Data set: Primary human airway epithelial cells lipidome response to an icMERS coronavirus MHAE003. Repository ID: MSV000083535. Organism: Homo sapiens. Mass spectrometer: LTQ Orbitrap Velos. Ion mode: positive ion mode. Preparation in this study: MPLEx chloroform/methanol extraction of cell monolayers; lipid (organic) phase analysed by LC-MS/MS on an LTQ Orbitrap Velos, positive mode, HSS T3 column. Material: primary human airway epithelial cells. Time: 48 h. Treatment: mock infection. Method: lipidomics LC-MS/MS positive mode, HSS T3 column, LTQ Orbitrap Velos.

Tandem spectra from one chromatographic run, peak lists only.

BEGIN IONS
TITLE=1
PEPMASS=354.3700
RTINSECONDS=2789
338.3639 3
318.3390 6
298.3390 2
294.3687 3
266.9781 6
175.1216 64
103.1214 100
END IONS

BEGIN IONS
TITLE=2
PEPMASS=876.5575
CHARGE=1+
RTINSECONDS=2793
859.9498 63
858.9546 91
857.9708 19
844.6726 17
818.8335 94
817.7748 19
816.9025 15
813.7780 11
795.7985 11
791.7885 25
789.7546 15
782.8175 11
759.9789 11
746.2700 16
725.0491 18
703.7479 10
698.8071 11
692.7231 10
691.8406 100
689.9624 15
660.7347 13
650.7609 14
639.5906 10
630.7043 13
625.7458 12
624.6555 10
623.7153 12
616.7363 19
594.3858 11
575.8601 43
555.6247 20
547.8138 41
481.5878 82
306.0367 11
301.1612 17
255.1973 12
END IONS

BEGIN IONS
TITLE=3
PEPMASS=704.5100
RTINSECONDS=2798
704.5082 4
186.0775 10
185.0767 25
184.0731 100
END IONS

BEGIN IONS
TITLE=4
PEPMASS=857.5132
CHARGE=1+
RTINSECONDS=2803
840.0748 3
615.8006 9
597.7069 81
575.7086 45
283.7256 11
283.1169 100
END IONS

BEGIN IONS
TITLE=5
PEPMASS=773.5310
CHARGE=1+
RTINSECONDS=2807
764.5829 3
756.6881 17
755.7422 100
754.7737 11
743.8677 2
741.8029 3
738.7743 2
737.7827 37
730.6849 2
717.8368 2
715.7141 8
714.7153 47
713.7273 17
686.7089 5
681.8363 9
675.7498 31
663.7982 2
661.7365 6
660.7469 3
654.7638 4
635.0726 3
632.8178 4
619.7582 11
614.4152 3
601.7093 42
590.5988 4
588.7764 16
587.6984 2
583.7147 6
578.9313 3
519.5349 2
339.3691 23
337.4044 15
313.3540 2
224.1058 2
184.1159 19
END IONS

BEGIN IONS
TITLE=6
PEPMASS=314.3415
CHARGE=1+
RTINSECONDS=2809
307.2359 10
291.0603 17
290.2291 20
270.1320 25
268.2964 48
252.2573 44
251.2598 73
192.2095 47
185.1943 19
141.0014 100
123.8613 50
65.9561 33
END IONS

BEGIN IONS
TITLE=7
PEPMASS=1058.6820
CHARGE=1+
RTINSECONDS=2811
1049.0693 3
1042.0245 10
1040.9551 13
1027.0070 4
1017.3059 3
1001.1124 3
978.7417 2
977.8551 3
950.8083 2
949.0891 2
941.0172 2
940.1010 17
898.1483 5
896.8481 42
880.9584 2
875.5393 4
865.2351 2
855.8810 3
837.7799 2
836.6609 2
814.8696 3
809.8323 9
784.7593 2
763.7872 2
734.8715 25
734.1782 6
732.8506 2
701.0847 2
689.7764 4
679.6564 8
657.5361 2
583.6610 4
573.5055 5
572.7351 100
554.7131 13
538.6846 3
END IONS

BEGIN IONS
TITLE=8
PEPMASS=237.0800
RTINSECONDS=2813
237.0831 14
195.0360 100
134.9786 7
116.9681 52
END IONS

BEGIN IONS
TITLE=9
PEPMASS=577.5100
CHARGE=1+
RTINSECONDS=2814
561.7459 40
559.7743 98
558.7068 47
520.6967 60
503.7452 51
502.6976 100
351.4094 49
149.1504 62
135.1696 67
END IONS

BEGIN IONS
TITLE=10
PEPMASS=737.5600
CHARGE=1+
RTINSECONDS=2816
720.6840 6
719.6918 31
693.9575 3
691.8794 5
681.8221 6
679.8052 25
678.6666 6
677.7289 3
663.7399 7
661.7421 10
639.6947 4
619.6868 3
602.6348 3
601.7650 50
583.7361 11
565.8238 4
552.7336 20
551.7213 8
550.6674 12
529.6382 6
527.8181 3
509.7401 4
501.4843 5
491.5835 3
475.4838 100
473.5521 6
471.5155 3
457.4790 5
455.4833 15
419.3976 4
401.4344 5
301.3692 12
273.2736 3
211.1278 4
185.2038 3
155.1461 4
END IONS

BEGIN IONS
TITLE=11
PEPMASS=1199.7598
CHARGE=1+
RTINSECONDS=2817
1195.8478 20
1192.1621 54
1182.1016 45
1172.1744 23
1167.9866 68
1153.0905 21
1139.7460 52
1110.1691 49
1088.1981 41
1083.4928 19
1080.8422 37
1019.9900 19
1018.9935 19
1013.1744 58
949.5721 94
924.0016 36
919.4823 24
879.9651 100
873.7948 43
869.0964 19
845.9083 52
843.7897 27
833.7261 22
820.5510 25
809.6565 29
776.7378 23
742.3021 21
649.4673 44
645.2140 19
640.0673 36
575.8811 26
539.8562 41
529.7391 23
410.6805 23
326.1593 43
300.6795 27
END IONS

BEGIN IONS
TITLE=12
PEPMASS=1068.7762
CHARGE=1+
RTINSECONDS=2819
283.2631 50
255.2316 100
227.2003 48
155.0700 2
99.0441 2
END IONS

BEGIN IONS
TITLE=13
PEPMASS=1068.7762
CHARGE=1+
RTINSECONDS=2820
1051.9614 23
1051.0286 4
559.5457 3
515.5515 3
387.3789 3
299.3486 3
283.3147 91
256.0119 4
255.2581 100
227.1997 26
END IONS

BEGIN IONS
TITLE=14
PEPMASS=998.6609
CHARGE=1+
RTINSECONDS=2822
982.9935 4
981.9225 4
981.1167 10
980.0377 3
956.2950 3
941.1107 4
923.0111 3
879.8024 7
836.7633 72
834.6722 3
773.1064 2
722.5165 3
674.8159 40
638.2844 3
615.4714 3
576.8277 3
513.5698 4
512.6810 100
494.7765 27
END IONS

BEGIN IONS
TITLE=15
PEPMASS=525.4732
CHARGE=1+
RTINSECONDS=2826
506.6834 2
467.5705 100
END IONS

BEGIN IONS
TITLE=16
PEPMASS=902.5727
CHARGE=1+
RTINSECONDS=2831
875.7358 5
817.4966 44
794.7807 6
561.8733 5
503.8971 6
463.2240 8
343.1837 5
255.2305 11
228.2042 22
227.2002 100
186.8183 4
184.0731 22
133.0862 13
130.1269 4
99.9479 5
END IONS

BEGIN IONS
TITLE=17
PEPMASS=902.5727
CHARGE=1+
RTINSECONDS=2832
885.9897 13
885.1088 37
884.4562 23
876.2333 4
871.0460 7
866.9038 8
860.1743 4
851.9568 5
849.4409 5
846.8759 7
844.7129 5
843.9868 5
842.8171 11
836.7343 4
828.6393 7
827.2322 4
823.1700 4
817.7388 100
808.6985 6
804.6272 4
791.4744 6
782.8268 4
765.7906 4
722.8251 5
718.0361 25
715.9078 4
700.6711 5
648.4794 9
642.7071 5
615.7503 8
604.8042 5
572.4033 4
561.5414 4
309.2506 12
287.3422 5
227.2410 19
END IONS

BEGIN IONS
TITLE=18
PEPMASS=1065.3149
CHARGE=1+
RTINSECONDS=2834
1057.0728 12
1048.0231 25
1047.1141 34
1031.1156 77
1030.2096 100
1029.3070 17
1007.0566 11
1006.1350 18
990.9670 10
988.8785 11
980.8196 9
977.5312 15
952.9384 16
945.7887 10
929.9125 12
905.9987 12
902.7366 16
848.9247 10
844.7990 11
810.9662 15
796.3770 9
782.1891 24
724.0750 10
721.4872 9
716.8634 20
701.8030 12
700.5789 12
642.5349 13
641.7423 12
616.2296 10
599.5503 13
441.6878 17
440.5100 11
415.4775 9
307.3841 53
283.2584 10
END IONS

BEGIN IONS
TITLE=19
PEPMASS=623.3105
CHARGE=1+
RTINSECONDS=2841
607.0974 2
606.3339 100
604.6769 7
567.6229 6
371.3064 3
322.8222 4
322.1508 22
END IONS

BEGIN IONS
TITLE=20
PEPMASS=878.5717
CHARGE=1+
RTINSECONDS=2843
862.6022 8
861.8859 45
860.8811 53
860.0277 7
853.7217 8
846.9436 17
844.0204 6
842.9078 9
834.8855 8
833.7659 13
820.8997 7
819.8927 11
818.7408 10
817.6304 8
816.0621 9
793.8152 23
791.9390 6
766.5986 9
762.8555 6
715.7654 5
710.7087 5
701.7422 6
700.7290 6
694.0013 8
679.7880 10
623.5678 18
615.8003 5
612.3981 6
601.5793 8
599.6254 5
576.7845 5
575.7318 6
573.7255 6
485.2801 7
435.6836 5
287.1095 100
END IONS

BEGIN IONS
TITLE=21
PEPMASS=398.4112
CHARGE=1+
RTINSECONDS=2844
371.3051 10
355.7318 10
353.4073 18
343.4126 15
341.3883 12
339.4191 19
333.0161 12
328.7281 11
299.3625 100
286.0996 11
261.2625 12
255.0056 13
240.0198 14
199.1962 14
142.1835 16
END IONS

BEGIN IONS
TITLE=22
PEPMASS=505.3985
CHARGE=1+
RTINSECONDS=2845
491.4280 3
487.6698 100
473.7141 6
471.7751 2
469.8279 17
463.7530 5
461.7573 2
460.4376 3
459.6805 11
449.4224 6
445.6976 13
443.8632 2
431.6933 5
428.8859 3
413.3305 2
267.3280 3
162.0175 3
109.0999 3
END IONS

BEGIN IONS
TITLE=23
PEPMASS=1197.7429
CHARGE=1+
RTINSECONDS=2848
1180.1779 94
1160.0597 65
1153.1038 36
1124.0847 57
1122.1302 50
1101.4099 48
1083.5897 26
1078.3232 63
1067.2833 51
1062.1226 44
1040.3065 62
956.2860 39
945.0702 28
907.8385 79
905.8831 52
897.3717 32
859.7170 32
817.6565 64
812.8845 59
731.5564 34
702.8899 40
690.8611 50
625.1669 24
617.7808 47
603.7043 62
581.7733 24
578.3732 100
577.6893 24
575.8450 42
564.3241 25
456.6954 33
429.3333 32
363.1436 30
312.7346 41
292.7920 26
253.9115 31
END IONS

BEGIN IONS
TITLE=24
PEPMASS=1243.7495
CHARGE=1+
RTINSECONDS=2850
1227.9346 3
1226.1853 100
1198.0452 5
1197.0803 6
1184.0956 10
1182.0752 3
1181.3507 7
1165.6713 4
1158.1262 5
1144.3794 6
1132.5491 8
1081.8729 6
1076.6190 6
1064.2019 4
1022.9973 11
989.9093 4
986.1248 3
971.8901 10
930.9961 15
930.2170 8
903.9766 7
892.8726 4
888.1007 3
879.9907 8
843.8549 6
796.8800 7
743.6875 4
669.0023 6
601.9956 3
591.2131 4
579.7485 3
552.6135 4
501.2382 3
450.2781 7
441.2105 5
337.2001 11
END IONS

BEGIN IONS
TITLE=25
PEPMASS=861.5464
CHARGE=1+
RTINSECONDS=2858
844.9296 29
843.8766 55
842.1173 8
829.8735 7
825.9171 6
803.8263 13
776.7092 20
774.7805 7
773.8652 7
733.8555 7
715.6187 23
679.4000 5
676.8975 30
619.7662 7
603.8893 10
601.7222 100
600.8175 12
599.6893 8
595.8732 6
581.5897 10
579.4921 14
576.5338 7
575.4755 12
569.3923 17
537.7526 7
536.7316 7
519.6910 18
518.7826 8
501.4224 47
499.5083 15
497.4118 62
483.4689 13
481.4317 8
479.4373 52
299.1125 6
287.2517 6
END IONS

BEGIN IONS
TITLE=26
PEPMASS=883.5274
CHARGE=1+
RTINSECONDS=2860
865.9456 2
641.7680 8
624.6556 2
623.7428 100
622.7613 20
621.6896 6
601.7413 37
600.8420 2
284.2653 3
283.1694 75
END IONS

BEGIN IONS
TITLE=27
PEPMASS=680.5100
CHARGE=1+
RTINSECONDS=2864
186.0774 13
185.0766 27
184.0731 100
124.9996 4
END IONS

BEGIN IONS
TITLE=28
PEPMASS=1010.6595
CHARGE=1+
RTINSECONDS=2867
994.0074 17
992.8503 100
978.9536 4
976.9130 4
975.9569 2
967.9446 2
964.1721 5
948.9282 4
925.8839 10
911.8358 6
898.9069 4
848.9576 7
848.3129 4
845.0355 2
843.0459 2
830.7300 13
828.2389 2
795.7434 2
790.9382 2
668.8734 15
524.7889 6
507.3181 3
476.7076 3
468.6709 4
361.2420 2
264.2541 2
END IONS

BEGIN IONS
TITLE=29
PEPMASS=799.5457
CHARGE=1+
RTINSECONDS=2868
627.5275 22
623.7886 6
616.4912 16
603.2519 7
542.4400 5
474.7988 6
363.2872 8
339.2875 10
311.8441 5
305.6979 6
296.1391 6
265.3195 6
235.1854 6
223.9714 7
217.7823 6
202.0844 6
185.0764 11
184.0730 100
157.0108 6
109.8528 6
95.0857 9
END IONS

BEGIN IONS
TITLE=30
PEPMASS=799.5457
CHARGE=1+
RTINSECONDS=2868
782.7827 3
781.7988 100
781.1855 3
767.9982 3
763.8689 23
754.7920 4
743.5505 13
741.7922 7
740.7738 35
739.8256 7
725.8241 9
724.8538 3
723.7711 7
714.6809 3
712.6909 16
709.7952 4
702.9523 3
701.8468 25
697.7904 3
683.8672 3
679.8789 2
658.9143 3
657.7931 4
645.7719 5
642.7288 3
627.7897 51
625.6232 2
616.8329 3
614.8167 4
609.1512 3
599.9619 2
494.5449 5
461.4615 5
363.4434 34
339.3995 36
224.0893 3
END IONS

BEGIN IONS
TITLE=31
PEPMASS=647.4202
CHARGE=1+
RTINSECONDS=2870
647.4216 92
591.3593 100
535.2966 52
479.2345 6
END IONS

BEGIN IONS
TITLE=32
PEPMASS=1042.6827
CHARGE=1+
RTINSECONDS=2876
1026.0098 2
1025.0039 8
951.7854 35
928.8666 2
895.5837 3
880.8206 60
821.7697 7
821.0901 3
718.7448 28
556.6985 100
538.7167 11
498.5541 3
END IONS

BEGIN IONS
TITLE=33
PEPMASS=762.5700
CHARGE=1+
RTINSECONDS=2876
744.7830 3
704.8385 8
703.8898 2
621.7485 13
578.6359 3
577.6825 100
576.7004 19
575.7026 14
475.5095 2
185.1001 4
184.1310 17
END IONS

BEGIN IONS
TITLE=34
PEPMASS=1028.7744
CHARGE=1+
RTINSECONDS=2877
1013.0093 3
1012.1869 73
1011.4207 20
992.8918 5
968.8007 5
967.9263 3
938.4449 3
937.7625 28
901.2755 4
880.0226 3
869.7489 3
863.8840 4
780.7892 2
774.6090 4
772.8477 3
742.9055 2
729.8940 4
726.7029 3
697.8844 3
689.7141 3
579.7318 6
547.5408 3
535.5939 3
534.5080 3
516.5576 4
503.5421 7
491.4960 5
445.5344 3
415.4459 66
413.4512 3
403.3751 10
327.3117 46
285.0812 7
284.2365 47
271.2651 28
255.3154 100
END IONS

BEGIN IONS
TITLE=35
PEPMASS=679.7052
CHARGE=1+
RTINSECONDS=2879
340.3567 33
185.0765 16
184.0730 100
END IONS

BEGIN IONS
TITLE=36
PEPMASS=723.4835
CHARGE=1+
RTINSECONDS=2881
664.4664 5
540.4743 81
515.9931 3
501.0992 3
500.4847 8
480.9338 3
352.6903 2
340.3210 12
340.0126 3
311.3011 3
310.2806 4
309.2782 15
290.8871 2
253.2031 3
186.0765 6
185.0766 14
184.0728 100
183.1714 2
146.9814 25
134.0917 2
133.0852 4
124.9990 5
118.0012 2
109.1018 5
105.1375 2
103.0388 7
95.0857 4
END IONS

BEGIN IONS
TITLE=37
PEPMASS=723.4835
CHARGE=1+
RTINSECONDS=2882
706.7318 8
705.7219 21
704.7838 13
687.9966 2
666.7788 4
665.6814 4
664.6980 100
663.7566 9
662.7538 3
660.8718 2
660.1943 2
647.6869 4
629.8087 2
625.7799 4
609.9172 5
608.5294 2
599.7552 3
596.9999 2
582.6782 3
581.7651 2
540.7159 5
538.6539 2
476.4517 2
391.4001 6
390.4319 14
388.4037 3
364.3619 7
309.3374 5
185.1573 5
184.1035 20
END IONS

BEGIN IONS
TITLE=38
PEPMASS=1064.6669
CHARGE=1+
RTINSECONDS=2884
903.8850 34
902.8822 100
END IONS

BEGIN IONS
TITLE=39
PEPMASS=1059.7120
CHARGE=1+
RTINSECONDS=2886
1044.9884 28
1043.1447 24
1042.5168 50
1041.7914 30
1031.2451 15
1013.8308 15
1001.9984 53
996.4044 21
984.7561 12
981.9783 47
941.0215 75
940.2944 77
915.7562 20
912.6732 61
910.9218 15
896.8320 16
890.8119 12
859.8195 19
838.6196 100
810.8392 16
795.9969 13
785.8594 13
784.8115 13
764.7729 56
763.6910 26
753.6449 14
748.0497 12
746.8093 16
726.7767 15
705.7377 16
704.9819 12
690.7197 42
689.6761 26
678.4193 21
572.6477 12
499.2506 14
END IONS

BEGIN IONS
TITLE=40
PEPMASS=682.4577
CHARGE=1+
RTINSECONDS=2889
674.8475 7
666.5446 8
665.6656 86
664.7192 100
651.8762 11
647.5836 6
646.6229 8
639.6964 9
638.6519 8
637.7192 39
636.7314 7
634.6103 7
631.6903 9
624.8002 11
624.0231 6
622.7042 24
621.5479 6
619.6404 50
608.7430 7
607.0040 12
606.1433 6
592.7028 7
579.9366 10
575.6685 7
542.6755 8
541.7059 13
540.5540 9
525.7767 12
502.6677 9
479.6653 6
453.5390 7
426.4282 12
344.2307 6
312.3711 6
195.1687 7
187.2116 8
END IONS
